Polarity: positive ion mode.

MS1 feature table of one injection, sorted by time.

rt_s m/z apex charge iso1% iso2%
882 139.992 6.1e1 - - -
882 113.018 5.5e1 - - -
882 243.886 4.5e1 - - -
882 551.519 2.3e1 - - -
882 612.599 1.7e1 - - -
883 606.570 3.2e1 - - -
883 507.470 2.5e1 - - -
883 631.559 1.1e1 - - -
883 619.411 1.2e1 - - -
884 540.543 5.1e1 - - -
884 504.450 3.7e1 - - -
884 646.618 3.8e1 - - -
884 142.993 3.0e1 - - -
885 140.995 5.8e1 - - -
885 534.486 4.8e1 - - -
885 486.483 1.6e1 - - -
885 112.522 5.5e1 - - -
885 600.540 2.2e1 - - -
886 650.704 1.9e1 - - -
886 510.485 5.3e1 - - -
886 144.988 3.3e1 - - -
887 670.585 7.0e1 - - -
887 564.535 5.2e1 - - -
888 522.503 7.0e1 - - -
888 188.973 1.5e1 - - -
889 100.013 2.8e1 - - -
889 284.913 6.9e1 - - -
889 548.516 6.1e1 - - -
889 389.810 1.2e1 - - -
890 468.456 4.1e1 - - -
892 539.553 3.0e1 - - -
892 508.487 8.3e1 - - -
892 464.431 2.1e1 - - -
892 743.603 1.0e1 - - -
893 608.613 5.5e1 - - -
893 648.613 3.6e1 - - -
893 456.447 2.4e1 - - -
893 537.520 3.8e1 - - -
893 256.918 2.5e1 - - -
894 572.510 3.2e1 - - -
